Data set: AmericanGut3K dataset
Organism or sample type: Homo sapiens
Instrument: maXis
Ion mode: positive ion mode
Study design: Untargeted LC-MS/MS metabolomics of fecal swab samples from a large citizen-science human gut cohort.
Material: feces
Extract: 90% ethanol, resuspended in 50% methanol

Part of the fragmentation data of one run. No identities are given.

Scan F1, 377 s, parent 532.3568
strong (>30%): 178.149 224.975 238.866 276.198 380.230 469.048 471.220 513.265 518.749 530.169

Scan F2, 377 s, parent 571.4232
strong (>30%): 227.201
medium (5-30%): 90.063 133.088 157.119 195.055 228.200 297.145 517.166 529.371 554.348

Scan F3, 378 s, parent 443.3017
strong (>30%): 443.299
medium (5-30%): 117.088 149.132 151.886 194.939 209.004 218.060 256.997 367.277 422.840

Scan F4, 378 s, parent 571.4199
strong (>30%): 227.202
medium (5-30%): 133.081 191.126 207.025 226.902 228.192 427.092 553.410 554.402 571.424

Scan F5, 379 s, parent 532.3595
strong (>30%): 252.157 532.356
medium (5-30%): 256.941 315.017 331.181 361.446 417.271 488.703 528.895

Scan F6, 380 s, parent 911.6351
strong (>30%): 911.629
medium (5-30%): 175.133 176.138 197.135 448.928 464.299 643.091 811.998 891.436 907.926

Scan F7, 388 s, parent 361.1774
strong (>30%): 361.176
medium (5-30%): 149.019 206.058 240.205 265.019 290.183 314.174
weak (<5%): 177.054 317.195 341.196

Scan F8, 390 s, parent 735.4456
strong (>30%): 735.451
medium (5-30%): 89.048 227.121 253.093 263.165 372.255 421.243 589.383 732.553 733.426

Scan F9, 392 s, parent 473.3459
strong (>30%): 473.343
medium (5-30%): 121.096 166.091 175.136 242.280 251.051 363.159 409.064 419.239 471.328

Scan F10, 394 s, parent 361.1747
strong (>30%): 361.177
medium (5-30%): 89.059 95.022 137.088 141.163 168.967 215.075 288.141 323.233 359.184

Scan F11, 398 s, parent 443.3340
strong (>30%): 443.337
medium (5-30%): 80.944 83.083 421.833 426.312 441.369
weak (<5%): 279.106 301.101 361.055 429.083

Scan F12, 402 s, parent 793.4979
strong (>30%): 793.496
medium (5-30%): 87.042 153.091 549.337 690.432 789.510 789.560 790.994 791.112 791.591
